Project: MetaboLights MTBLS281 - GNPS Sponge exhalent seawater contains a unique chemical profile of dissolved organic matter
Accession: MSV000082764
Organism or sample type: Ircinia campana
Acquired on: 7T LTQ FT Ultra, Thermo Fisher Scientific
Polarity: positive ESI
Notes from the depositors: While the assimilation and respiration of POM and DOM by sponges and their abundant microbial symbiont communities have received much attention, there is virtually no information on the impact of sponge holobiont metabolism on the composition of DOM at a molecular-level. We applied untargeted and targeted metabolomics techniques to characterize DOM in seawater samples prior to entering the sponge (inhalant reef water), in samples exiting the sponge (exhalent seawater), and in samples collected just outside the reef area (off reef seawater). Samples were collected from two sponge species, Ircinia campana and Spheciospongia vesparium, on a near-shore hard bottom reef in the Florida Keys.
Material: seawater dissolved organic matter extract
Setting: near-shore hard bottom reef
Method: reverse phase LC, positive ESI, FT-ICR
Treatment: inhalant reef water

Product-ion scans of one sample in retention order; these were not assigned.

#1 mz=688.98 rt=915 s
ions = [(286.9389, 7), (370.2929, 5), (431.3964, 5), (470.2664, 4), (523.0905, 5), (525.1848, 6), (543.3107, 4), (545.0672, 5), (548.3529, 3), (549.5151, 5), (553.8287, 4), (561.2507, 8), (569.0634, 5), (574.8123, 4), (606.8466, 11), (607.4395, 8), (608.9709, 5), (617.2259, 7), (619.1148, 6), (624.7883, 4), (629.4755, 6), (630.0914, 3), (635.4080, 8), (640.2546, 4), (643.2473, 8), (645.2724, 9), (646.9983, 6), (650.0333, 11), (652.4097, 13), (653.1207, 28), (656.3730, 7), (669.5031, 10), (670.1948, 100), (671.1077, 81), (672.0488, 8), (679.4500, 9)]

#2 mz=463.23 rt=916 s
ions = [(254.9635, 2), (275.0957, 3), (317.2391, 5), (331.3380, 2), (335.3912, 5), (336.9569, 3), (345.1782, 4), (353.0663, 3), (363.2733, 3), (364.1934, 3), (371.2335, 3), (372.2516, 3), (380.4309, 3), (381.1431, 4), (385.2740, 3), (389.0224, 3), (389.8272, 2), (391.4109, 2), (399.0661, 14), (400.0779, 6), (401.1438, 6), (403.0684, 4), (405.2662, 2), (408.6704, 2), (409.4864, 5), (417.1773, 18), (418.0196, 3), (419.1335, 6), (420.1117, 4), (425.3456, 3), (427.1530, 32), (428.1982, 4), (435.4973, 3), (444.1622, 23), (445.1577, 100), (446.0439, 9)]

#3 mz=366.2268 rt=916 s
ions = [(148.0874, 2), (188.1620, 2), (197.0307, 3), (213.0495, 2), (242.1671, 2), (245.3107, 5), (256.1596, 3), (262.2506, 2), (267.3186, 3), (271.2103, 2), (273.0439, 3), (276.2924, 3), (278.1686, 3), (287.1805, 7), (288.0835, 2), (293.2276, 2), (302.3698, 4), (303.1761, 9), (303.9617, 2), (304.9902, 4), (306.2518, 3), (307.1455, 4), (319.0790, 5), (320.1389, 19), (321.0117, 40), (323.1625, 4), (323.7608, 3), (325.0964, 3), (329.2188, 2), (330.1249, 18), (331.0618, 20), (334.2617, 3), (338.0405, 7), (347.2407, 7), (348.0970, 100), (349.1525, 77)]

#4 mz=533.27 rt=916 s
ions = [(233.1027, 2), (263.0573, 4), (333.3153, 2), (358.3059, 1), (398.9882, 3), (405.1071, 2), (407.0711, 3), (417.4579, 3), (433.9970, 1), (437.0627, 2), (442.7221, 3), (443.3687, 2), (451.2750, 3), (453.2387, 2), (455.0750, 2), (459.0393, 2), (461.1806, 4), (469.0334, 11), (470.4154, 2), (471.0957, 7), (472.7493, 5), (479.2038, 5), (485.2719, 4), (487.1017, 10), (488.3115, 2), (488.8831, 2), (489.4095, 9), (497.1530, 16), (498.0817, 6), (499.3193, 2), (501.1581, 3), (514.1053, 3), (515.0433, 100), (515.8692, 14), (516.3891, 3), (523.7401, 3)]

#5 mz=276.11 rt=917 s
ions = [(94.0535, 5), (137.0744, 4), (152.0808, 5), (164.0520, 2), (173.1417, 4), (177.0849, 3), (179.1721, 2), (187.8588, 4), (191.0212, 2), (192.2048, 3), (193.8848, 3), (197.1279, 2), (198.0763, 2), (199.0278, 3), (200.1118, 3), (202.0325, 5), (203.0829, 2), (212.0051, 3), (213.2166, 3), (216.1402, 10), (217.0376, 3), (219.1275, 2), (230.1254, 22), (231.1494, 10), (232.1313, 5), (233.1654, 6), (234.1165, 13), (235.1844, 2), (240.0135, 4), (242.2313, 2), (243.9970, 6), (246.1761, 3), (248.1268, 18), (258.1150, 100), (259.1070, 40), (261.2603, 9)]

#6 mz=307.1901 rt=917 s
ions = [(109.0175, 1), (135.1523, 1), (150.9490, 6), (169.0420, 1), (173.1249, 1), (189.0977, 4), (192.9131, 1), (199.1490, 1), (203.0854, 1), (205.1111, 2), (207.0713, 11), (209.0839, 1), (219.1782, 2), (221.0332, 3), (225.2588, 2), (229.1987, 2), (231.2279, 4), (232.9685, 6), (235.2277, 1), (242.7625, 2), (243.3051, 2), (245.0962, 4), (247.1213, 8), (249.1119, 6), (251.0788, 3), (253.1791, 2), (261.1118, 19), (262.1764, 5), (263.2042, 3), (265.0586, 3), (271.1015, 15), (279.1008, 3), (286.9407, 1), (288.0802, 2), (289.0172, 100), (290.1401, 4)]

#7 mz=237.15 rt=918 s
ions = [(108.9873, 1), (120.9160, 2), (123.0725, 1), (124.9246, 1), (127.0414, 1), (133.0003, 4), (135.0414, 2), (136.9792, 5), (147.1302, 1), (149.0154, 6), (153.0556, 2), (159.0823, 8), (161.0912, 2), (163.1036, 5), (165.0572, 1), (173.0819, 5), (175.1569, 4), (177.1804, 13), (177.8390, 2), (179.1202, 3), (181.0044, 5), (191.0435, 20), (193.0941, 4), (193.9803, 3), (195.0044, 7), (201.0987, 6), (204.1758, 1), (207.1360, 1), (209.0794, 8), (219.0185, 100)]

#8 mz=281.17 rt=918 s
ions = [(94.9066, 1), (109.0433, 2), (152.9891, 2), (160.9964, 1), (165.1214, 2), (167.1340, 1), (176.9181, 2), (178.9799, 1), (183.0269, 1), (184.9964, 2), (196.9515, 2), (201.2192, 1), (203.0223, 1), (207.1835, 3), (211.0705, 1), (217.0893, 4), (218.9655, 1), (221.0512, 5), (223.1458, 1), (224.0989, 1), (225.0812, 3), (227.1504, 2), (231.0557, 5), (233.2358, 2), (234.1502, 1), (235.0804, 12), (236.1387, 2), (237.1041, 3), (238.1128, 2), (245.0829, 15), (249.1576, 7), (253.0371, 2), (263.1131, 100), (263.9940, 2), (266.1095, 2), (267.0793, 2)]

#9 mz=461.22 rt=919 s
ions = [(261.1520, 2), (306.1643, 2), (315.1360, 2), (319.0872, 3), (333.1065, 3), (334.0577, 2), (335.2341, 2), (345.1415, 3), (351.3279, 2), (362.0451, 2), (379.1259, 5), (381.3261, 2), (383.0709, 3), (387.3468, 3), (388.1413, 2), (389.1758, 4), (397.1842, 10), (399.3030, 4), (400.3489, 2), (401.2329, 6), (403.2871, 2), (407.0418, 7), (414.2911, 2), (415.1678, 17), (416.1744, 10), (417.2007, 11), (418.3188, 2), (424.1434, 4), (425.1314, 23), (426.2533, 3), (428.4465, 2), (433.2296, 3), (442.3199, 24), (443.1410, 100), (444.0806, 6), (452.8900, 2)]

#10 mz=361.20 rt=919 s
ions = [(145.0984, 2), (189.0251, 2), (221.0260, 2), (223.1386, 1), (234.1117, 3), (243.1253, 2), (245.1627, 1), (246.8997, 1), (255.2195, 2), (259.0912, 1), (261.0468, 2), (265.1513, 2), (269.2622, 1), (273.0337, 3), (278.9817, 3), (281.3071, 1), (283.0883, 3), (287.1228, 1), (297.1913, 9), (299.1911, 4), (300.1362, 3), (301.1006, 7), (303.2431, 4), (305.0624, 2), (314.1969, 1), (315.1679, 16), (316.1011, 4), (317.1983, 4), (325.1148, 19), (326.2405, 5), (329.0871, 3), (333.1725, 5), (342.1633, 2), (343.0672, 100), (344.1184, 7), (352.3434, 1)]

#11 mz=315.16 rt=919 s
ions = [(122.9322, 2), (147.1089, 1), (165.9651, 3), (177.1913, 3), (187.2233, 3), (195.0479, 2), (197.2547, 2), (199.0575, 1), (201.2262, 2), (207.1027, 2), (217.1485, 2), (221.2254, 2), (226.9731, 5), (231.0060, 2), (233.0809, 2), (236.1428, 2), (241.1369, 4), (243.1317, 2), (251.2309, 4), (252.9883, 2), (255.1423, 9), (257.1094, 8), (259.0773, 3), (266.9740, 1), (269.1044, 20), (270.0861, 13), (271.1407, 8), (272.2033, 2), (273.0428, 4), (279.1526, 5), (283.1395, 2), (287.1838, 6), (297.1076, 100), (298.1647, 4), (300.1971, 2), (306.1912, 2)]

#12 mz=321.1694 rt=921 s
ions = [(125.1150, 1), (161.1788, 2), (163.1184, 2), (167.1240, 1), (172.9092, 2), (183.1786, 2), (191.2196, 1), (193.0999, 2), (201.1029, 2), (203.2036, 3), (207.1999, 2), (214.9126, 3), (219.1580, 4), (229.2351, 3), (231.2111, 1), (233.0889, 3), (239.0074, 3), (241.2685, 1), (243.2166, 4), (247.0538, 2), (249.2042, 2), (257.2066, 6), (259.3058, 2), (261.2006, 4), (264.9468, 2), (273.2378, 1), (275.1239, 17), (275.9879, 3), (277.3339, 7), (279.1218, 3), (285.1829, 16), (289.0202, 4), (291.1384, 1), (293.1818, 4), (303.1254, 100), (304.0872, 2)]

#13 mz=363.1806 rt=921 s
ions = [(183.1839, 1), (215.9691, 1), (217.1685, 1), (218.1167, 2), (223.0138, 2), (235.1611, 3), (235.9335, 2), (247.1657, 2), (259.0419, 1), (265.2197, 1), (275.1928, 2), (276.2454, 2), (277.2158, 2), (281.2560, 1), (282.9783, 2), (284.0271, 1), (285.2638, 2), (293.1845, 2), (299.2033, 5), (300.2714, 2), (301.1831, 3), (303.1902, 4), (305.2133, 2), (309.2129, 3), (317.2242, 13), (318.2573, 4), (319.1088, 5), (320.9926, 2), (326.2004, 10), (327.2403, 16), (331.0730, 2), (334.3370, 2), (335.2622, 4), (344.3080, 42), (345.0770, 100), (346.1905, 4)]

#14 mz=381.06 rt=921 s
ions = [(137.9476, 1), (151.1661, 2), (169.2064, 1), (217.0986, 3), (229.1827, 4), (233.0174, 1), (234.9672, 10), (236.2378, 2), (238.9901, 2), (242.7986, 1), (267.1106, 1), (273.1407, 2), (283.0675, 2), (288.9959, 1), (293.1336, 2), (299.0374, 2), (301.3090, 2), (303.1144, 2), (307.2953, 1), (317.1394, 5), (320.1354, 2), (321.2609, 4), (327.2162, 2), (334.3381, 1), (335.0992, 12), (335.9711, 5), (336.7510, 2), (337.3738, 2), (338.0828, 1), (343.1164, 2), (345.1573, 15), (349.3029, 4), (352.9130, 2), (362.3116, 11), (363.0328, 100), (364.0967, 5)]

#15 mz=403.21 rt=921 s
ions = [(193.2353, 1), (194.9226, 2), (233.0695, 2), (243.0022, 2), (249.3012, 1), (250.9153, 3), (263.1824, 2), (275.1884, 2), (276.0982, 1), (279.2842, 2), (286.1619, 1), (289.1687, 1), (293.0729, 3), (307.2312, 3), (315.2414, 3), (321.1288, 4), (323.1814, 3), (325.2216, 2), (329.0074, 2), (339.1306, 6), (341.2724, 4), (343.0749, 9), (345.3826, 3), (349.0912, 5), (357.2574, 26), (358.0598, 5), (359.1452, 5), (361.1438, 2), (367.1287, 26), (368.9397, 1), (371.2617, 5), (375.2691, 4), (384.0092, 2), (385.0431, 100), (385.8358, 5), (386.3799, 2)]

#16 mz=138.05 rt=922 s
ions = [(56.0704, 6), (66.9958, 6), (68.9735, 11), (92.0406, 2), (96.0360, 100), (97.0352, 71), (109.0000, 1), (109.9505, 33), (111.0312, 6), (119.0272, 4), (119.9682, 48), (120.9593, 6)]

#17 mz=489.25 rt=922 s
ions = [(176.1562, 2), (343.3276, 2), (355.1896, 3), (361.0647, 5), (365.3110, 2), (371.3806, 2), (373.0395, 3), (375.4479, 2), (376.9577, 2), (385.1576, 2), (406.9564, 4), (408.9812, 2), (411.2408, 2), (415.1603, 3), (425.0345, 16), (426.2173, 2), (427.3079, 5), (429.2190, 7), (431.2188, 3), (435.0346, 7), (439.1740, 2), (441.3314, 3), (443.1993, 14), (444.1335, 5), (445.1744, 4), (452.3243, 8), (453.1489, 25), (454.1523, 3), (455.0184, 4), (459.3238, 2), (461.1533, 5), (470.2870, 11), (471.1064, 100), (472.1798, 11), (473.2268, 2), (480.0414, 2)]

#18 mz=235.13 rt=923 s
ions = [(95.0271, 1), (106.9509, 1), (108.1080, 1), (111.0938, 2), (123.0186, 2), (129.0077, 1), (131.1311, 1), (133.0461, 6), (135.1575, 2), (137.0970, 2), (146.8961, 2), (152.1051, 2), (161.1156, 9), (163.0391, 2), (171.2049, 2), (172.9106, 5), (175.0283, 14), (176.9868, 4), (179.0299, 22), (189.0241, 21), (190.1606, 3), (190.9251, 4), (193.0251, 12), (199.0348, 6), (202.0644, 1), (205.9966, 1), (207.0649, 10), (214.0077, 2), (217.0424, 100), (218.1005, 2), (220.0631, 2), (226.0401, 1)]

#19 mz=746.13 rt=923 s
ions = [(335.9642, 7), (373.2648, 7), (410.0180, 6), (425.4129, 5), (462.1743, 7), (473.2370, 9), (531.6413, 6), (548.1149, 7), (574.1713, 8), (580.0831, 5), (581.4771, 7), (582.1379, 9), (596.2580, 8), (601.2330, 7), (618.1846, 6), (642.9661, 6), (649.2961, 7), (654.1644, 7), (671.1849, 12), (673.2434, 10), (681.4180, 6), (683.3180, 7), (685.1411, 5), (693.2582, 11), (700.7226, 12), (701.5303, 7), (702.2859, 7), (709.1859, 6), (710.3986, 6), (714.3256, 8), (717.5602, 6), (727.3976, 100), (728.2078, 82), (729.0297, 6), (730.7469, 9), (736.4387, 9)]

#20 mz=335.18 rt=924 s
ions = [(135.0860, 4), (145.0181, 2), (147.1727, 2), (157.1078, 2), (162.9732, 3), (171.1699, 3), (197.1270, 4), (201.0832, 2), (205.0994, 3), (211.1051, 3), (219.0670, 2), (239.1732, 6), (243.2762, 2), (245.2582, 3), (248.9573, 3), (251.0693, 3), (253.2427, 3), (255.2567, 2), (257.1741, 3), (259.0486, 2), (260.8857, 5), (263.1866, 2), (271.0721, 3), (272.9820, 3), (275.2956, 8), (277.2772, 4), (279.2669, 2), (280.1844, 3), (281.2074, 20), (289.0800, 17), (290.0856, 7), (291.2880, 4), (299.1521, 35), (307.0614, 2), (317.0662, 100), (318.0031, 5)]

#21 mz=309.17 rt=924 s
ions = [(159.0981, 2), (161.1292, 1), (179.0832, 1), (182.0184, 2), (195.1083, 2), (197.1541, 1), (199.1169, 2), (203.0624, 1), (204.1353, 1), (207.1257, 3), (217.0848, 2), (221.2096, 2), (229.0219, 2), (231.2381, 3), (235.0786, 5), (236.9204, 1), (241.0524, 1), (245.0250, 4), (247.1174, 3), (249.0393, 5), (250.2405, 1), (251.0249, 3), (252.1976, 1), (252.9435, 4), (255.0379, 2), (259.0330, 2), (263.1717, 22), (265.2798, 3), (267.0527, 2), (271.0677, 2), (273.1628, 13), (277.2567, 2), (281.0565, 11), (290.1910, 5), (291.1193, 100), (292.0572, 6)]

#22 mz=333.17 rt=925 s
ions = [(147.0833, 1), (176.9959, 1), (185.2373, 2), (187.0831, 1), (193.1227, 2), (215.1544, 2), (217.1201, 2), (219.1167, 2), (227.1415, 1), (231.1610, 2), (233.1494, 2), (235.2266, 1), (245.2783, 1), (246.1806, 2), (251.2301, 2), (255.2275, 7), (259.2442, 3), (261.2052, 2), (263.0310, 2), (269.1043, 8), (271.1763, 1), (273.0673, 8), (275.0922, 2), (277.2092, 1), (279.2345, 1), (287.0815, 12), (288.0913, 3), (289.0775, 3), (290.0691, 2), (291.1717, 4), (297.0581, 15), (303.2751, 1), (305.1809, 3), (314.0846, 2), (315.1169, 100), (315.9423, 2)]

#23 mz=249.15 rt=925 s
ions = [(109.0694, 1), (120.8857, 2), (122.9875, 2), (131.0700, 2), (134.9689, 2), (138.9267, 1), (145.1131, 2), (147.0259, 2), (148.9595, 1), (150.9572, 1), (159.0981, 1), (160.9933, 5), (163.0472, 2), (165.0340, 4), (171.1379, 1), (173.1115, 3), (174.9313, 8), (177.1744, 3), (179.0820, 2), (184.9458, 3), (187.1143, 4), (189.0979, 11), (191.1075, 4), (193.0578, 5), (195.2156, 2), (201.1833, 2), (203.1029, 30), (204.0630, 1), (205.1710, 3), (206.1092, 1), (207.0633, 6), (213.1595, 9), (221.1343, 6), (231.0219, 100), (232.0145, 4), (234.0633, 1)]

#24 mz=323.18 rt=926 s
ions = [(171.0702, 2), (183.0889, 1), (185.0073, 2), (199.2349, 2), (205.0841, 2), (206.9791, 2), (209.0709, 2), (217.0094, 2), (220.9173, 3), (223.1249, 3), (229.1987, 2), (230.9973, 2), (235.1112, 17), (241.0652, 3), (242.9917, 2), (245.0301, 6), (246.9444, 2), (249.0904, 3), (252.1744, 2), (253.1842, 4), (259.1821, 6), (263.0924, 100), (265.1072, 3), (267.0601, 14), (269.1681, 2), (273.2828, 3), (275.1321, 2), (277.0806, 71), (278.0142, 3), (279.0663, 6), (281.2850, 4), (287.2172, 11), (291.0620, 9), (295.1288, 61), (305.1038, 75), (306.1710, 6)]

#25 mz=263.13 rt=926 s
ions = [(124.1400, 1), (132.9869, 1), (134.9555, 2), (137.0002, 1), (138.8907, 1), (145.1581, 1), (146.9673, 3), (151.1068, 2), (160.0967, 1), (161.0090, 2), (163.1447, 2), (171.2130, 2), (175.0918, 3), (176.1787, 2), (185.1040, 4), (189.2202, 7), (193.1858, 2), (199.0597, 2), (201.0441, 2), (203.0441, 12), (205.0208, 5), (207.2044, 6), (217.0834, 14), (218.1155, 2), (219.2610, 4), (220.1186, 2), (221.1400, 8), (227.0509, 6), (230.1544, 2), (231.0195, 4), (232.9779, 2), (235.1355, 12), (244.2349, 5), (245.0593, 100), (245.9492, 4)]

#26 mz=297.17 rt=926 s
ions = [(164.9676, 2), (172.9692, 1), (183.1101, 1), (185.2018, 1), (195.0963, 2), (197.1116, 7), (198.9862, 4), (207.1116, 1), (208.9991, 3), (213.0747, 2), (215.0141, 2), (217.2132, 1), (219.1315, 2), (220.9288, 2), (223.0978, 2), (233.1563, 11), (235.0825, 6), (236.9946, 17), (237.9418, 1), (239.1788, 1), (241.1117, 3), (243.1404, 4), (248.9259, 1), (251.0788, 12), (253.0107, 2), (254.0902, 2), (255.0242, 1), (261.0308, 25), (264.9951, 3), (269.0392, 5), (276.7902, 1), (277.9284, 1), (279.1170, 100), (280.1194, 5), (282.0225, 1)]

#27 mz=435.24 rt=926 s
ions = [(209.0722, 1), (231.1253, 1), (260.9014, 2), (275.0979, 2), (290.1706, 5), (305.0479, 1), (307.0511, 2), (308.1892, 5), (311.2392, 2), (317.2777, 4), (343.2114, 3), (345.0309, 3), (352.7825, 1), (354.2125, 2), (355.2543, 3), (357.2101, 2), (363.1965, 2), (371.0990, 7), (371.9521, 3), (373.2365, 3), (375.0649, 6), (377.1325, 1), (379.0929, 2), (381.1801, 6), (389.0276, 11), (390.0161, 5), (390.7272, 2), (391.3247, 4), (399.1533, 20), (400.0734, 6), (402.9873, 1), (407.1761, 3), (416.3218, 3), (417.1343, 100), (418.2302, 8), (426.9004, 2)]

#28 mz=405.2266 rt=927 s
ions = [(139.1644, 1), (209.1328, 2), (261.1374, 4), (267.3197, 1), (278.0339, 1), (285.0628, 2), (289.0840, 2), (295.0146, 1), (297.2279, 1), (302.9956, 4), (304.9566, 2), (307.1401, 2), (309.1754, 1), (319.0764, 1), (327.2295, 3), (333.2387, 1), (341.0843, 7), (343.1751, 3), (345.0210, 7), (347.1833, 1), (349.2319, 2), (351.2693, 4), (359.1060, 19), (359.8976, 3), (361.1844, 4), (362.1725, 1), (363.2114, 3), (369.0962, 17), (369.9748, 3), (373.0831, 3), (375.1850, 2), (376.1292, 2), (377.0986, 4), (387.0753, 100), (388.0299, 7), (396.2449, 2)]

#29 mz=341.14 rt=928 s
ions = [(225.1755, 1), (239.0253, 1), (241.1140, 2), (245.1127, 1), (250.9292, 2), (263.1937, 2), (265.1109, 1), (267.1594, 2), (277.1757, 2), (279.3137, 1), (281.1213, 13), (282.9846, 2), (284.9007, 1), (287.2995, 2), (291.0870, 4), (295.0992, 10), (296.2057, 4), (297.1247, 3), (298.0998, 1), (305.1758, 5), (309.1308, 4), (311.2513, 3), (313.1445, 7), (322.2134, 1), (323.1146, 100), (324.0655, 4)]

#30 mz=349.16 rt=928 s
ions = [(122.9418, 1), (164.9119, 2), (185.1955, 1), (209.2029, 2), (211.0170, 2), (213.0714, 1), (217.0768, 2), (219.0957, 1), (220.9958, 1), (224.9759, 1), (227.2677, 1), (231.1947, 2), (233.2009, 2), (235.1262, 2), (239.0762, 2), (243.1384, 2), (249.0558, 2), (255.0419, 2), (257.2642, 3), (271.1872, 3), (273.1090, 2), (275.2217, 2), (285.1929, 4), (287.1164, 1), (289.0766, 5), (291.2027, 2), (295.1776, 3), (303.1273, 14), (304.1046, 5), (305.0690, 5), (307.0312, 2), (313.1111, 22), (321.1752, 5), (330.1917, 6), (331.0758, 100), (332.1223, 6)]

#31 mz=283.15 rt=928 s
ions = [(109.0877, 2), (112.9090, 2), (134.0956, 3), (135.0879, 2), (149.0118, 3), (153.1527, 2), (159.0274, 2), (160.8395, 2), (173.0860, 3), (189.2304, 2), (194.9625, 3), (199.1794, 2), (201.1902, 2), (205.0629, 3), (207.1255, 2), (209.1487, 2), (211.1416, 4), (213.2660, 4), (216.9778, 2), (219.0795, 6), (223.1002, 12), (225.1738, 3), (227.0294, 4), (233.1236, 2), (237.0224, 17), (237.9231, 4), (239.1876, 6), (240.1208, 4), (241.0168, 9), (247.1443, 13), (250.9280, 4), (255.1850, 9), (264.0608, 2), (265.0890, 100), (266.1524, 6), (267.9962, 3)]

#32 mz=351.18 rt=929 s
ions = [(166.9762, 2), (191.1585, 2), (193.1243, 1), (206.0324, 2), (217.2132, 2), (223.2213, 4), (237.2106, 1), (239.1541, 1), (247.1007, 2), (249.0018, 1), (251.1369, 2), (253.2032, 2), (255.1176, 2), (259.1058, 3), (261.1120, 2), (263.0991, 2), (273.2136, 3), (277.1506, 5), (287.0283, 3), (289.1950, 2), (290.0151, 2), (291.2147, 7), (292.8932, 1), (297.2553, 5), (305.1330, 21), (306.1346, 4), (306.9984, 6), (309.1742, 1), (315.0843, 24), (318.9884, 2), (320.9915, 3), (323.0306, 4), (332.0077, 2), (332.9994, 100), (334.1349, 7), (342.8493, 3)]

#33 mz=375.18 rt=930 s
ions = [(211.1989, 2), (221.0627, 2), (223.0750, 2), (247.1882, 3), (248.1189, 2), (255.1414, 2), (257.1817, 1), (261.2343, 2), (269.2007, 2), (270.1646, 2), (271.1845, 1), (277.2487, 2), (285.1929, 3), (287.0084, 2), (292.9554, 2), (297.1239, 2), (299.0901, 2), (305.0433, 2), (309.1370, 2), (311.0773, 6), (313.0427, 4), (315.2129, 10), (321.2166, 2), (328.3096, 3), (329.1599, 12), (330.1785, 7), (331.1974, 9), (339.1369, 24), (340.3606, 1), (345.0819, 4), (347.1356, 4), (348.2388, 1), (355.6884, 1), (356.2014, 10), (357.1340, 100), (358.0813, 7)]

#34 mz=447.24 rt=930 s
ions = [(190.9880, 1), (261.2802, 3), (271.1020, 2), (301.0603, 5), (319.1488, 5), (320.0755, 2), (328.9688, 2), (331.1543, 3), (355.1684, 1), (357.3150, 2), (365.2611, 3), (367.9813, 2), (369.0701, 3), (373.2759, 1), (383.1032, 9), (384.1121, 5), (385.1381, 4), (386.3231, 2), (387.0168, 3), (392.3322, 2), (393.1528, 5), (400.1933, 2), (401.0805, 24), (402.0812, 10), (403.0734, 3), (404.3063, 2), (410.0652, 4), (411.1537, 21), (412.1184, 3), (415.3182, 4), (419.2461, 2), (420.4182, 4), (428.1446, 14), (429.0811, 100), (429.9715, 13), (438.4672, 2)]

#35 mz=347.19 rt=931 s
ions = [(193.1512, 3), (217.1068, 4), (219.2491, 2), (221.2770, 2), (229.0312, 1), (241.1430, 2), (245.0515, 2), (247.0741, 2), (249.2057, 2), (255.2002, 3), (265.1067, 4), (267.2711, 2), (269.1377, 3), (271.2237, 2), (273.1433, 9), (274.2433, 2), (279.2223, 3), (282.0128, 1), (283.1737, 6), (285.0587, 6), (287.0993, 9), (289.0211, 2), (291.3026, 4), (293.1124, 2), (301.0561, 20), (302.0451, 5), (303.1501, 8), (305.0994, 3), (311.0577, 23), (315.0872, 2), (317.3558, 2), (319.1158, 6), (328.1865, 3), (329.1346, 100), (330.1273, 8), (332.3747, 2)]

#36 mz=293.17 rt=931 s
ions = [(136.9338, 2), (139.0860, 1), (161.0924, 3), (163.0786, 1), (175.1028, 1), (176.8771, 2), (187.1131, 2), (189.2124, 2), (191.1762, 4), (193.1173, 1), (205.1181, 3), (210.9994, 3), (215.1757, 3), (219.1301, 20), (220.2056, 7), (225.1597, 3), (229.2185, 7), (231.1857, 3), (233.0845, 9), (237.1635, 9), (239.2507, 3), (243.1389, 1), (247.1748, 17), (248.1462, 7), (249.2083, 5), (250.2421, 2), (251.1525, 4), (257.0627, 19), (261.1838, 2), (263.0760, 3), (265.1862, 9), (266.0456, 2), (272.8190, 2), (274.2385, 2), (275.1268, 100), (276.0208, 4)]

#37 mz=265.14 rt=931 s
ions = [(94.9804, 2), (96.9288, 1), (106.9828, 1), (138.9047, 2), (147.1106, 2), (149.0973, 1), (153.0475, 1), (163.0645, 2), (165.1202, 1), (173.2050, 2), (176.1651, 2), (177.0647, 3), (180.8817, 3), (187.0302, 2), (189.0523, 3), (191.0807, 4), (192.9601, 2), (195.0852, 3), (201.1940, 6), (203.1649, 2), (205.0864, 10), (207.2177, 6), (209.1123, 7), (211.0851, 2), (218.1843, 1), (219.2165, 29), (220.0095, 1), (221.2182, 5), (222.2163, 2), (223.1042, 10), (229.1260, 11), (233.0359, 3), (235.1049, 2), (237.0869, 12), (247.1001, 100), (248.1765, 6)]

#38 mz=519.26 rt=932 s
ions = [(275.0997, 2), (363.3340, 2), (373.1877, 4), (382.9626, 1), (389.1844, 2), (390.9852, 4), (413.2787, 2), (421.3275, 1), (431.1011, 2), (433.3849, 1), (433.9801, 1), (441.0736, 3), (442.4628, 2), (445.1801, 3), (448.1888, 2), (451.1587, 1), (453.0757, 2), (455.0577, 6), (456.1432, 3), (457.0946, 2), (459.2389, 5), (460.2072, 1), (461.2711, 2), (463.1718, 2), (465.1689, 4), (471.1079, 2), (473.1039, 10), (474.0311, 3), (475.0863, 5), (483.2015, 23), (487.1743, 2), (495.3255, 2), (500.3073, 5), (501.1050, 100), (501.9440, 8), (502.4515, 4)]

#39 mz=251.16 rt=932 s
ions = [(137.0533, 1), (141.0430, 1), (145.1241, 1), (147.0163, 2), (148.9617, 2), (150.1667, 1), (153.0368, 1), (163.0872, 4), (167.0441, 1), (173.1381, 2), (177.1790, 4), (179.2254, 1), (181.1525, 2), (187.0118, 8), (189.0251, 3), (191.0841, 12), (192.1591, 1), (193.2073, 2), (195.1674, 2), (197.1261, 1), (205.1262, 20), (206.0312, 2), (207.0185, 3), (207.8912, 3), (208.9093, 5), (215.0403, 10), (219.1383, 4), (223.0035, 10), (223.9107, 1), (233.0282, 100), (234.1029, 3), (235.0916, 1), (236.0553, 1)]

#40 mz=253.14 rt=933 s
ions = [(106.9378, 2), (125.0455, 4), (132.8789, 1), (146.9563, 3), (151.0391, 2), (153.0808, 2), (154.9308, 1), (157.0561, 2), (163.2030, 1), (167.1375, 2), (169.0914, 2), (171.0207, 1), (173.1215, 1), (175.0437, 4), (179.0956, 3), (179.8752, 1), (183.0461, 1), (190.2289, 2), (191.2305, 2), (193.0256, 6), (194.0440, 4), (194.9600, 4), (197.0038, 5), (207.0293, 18), (208.1907, 4), (209.0000, 3), (211.1377, 7), (217.1302, 10), (221.2298, 3), (223.1489, 1), (225.1520, 4), (235.0994, 100), (235.9859, 1), (237.8706, 1)]
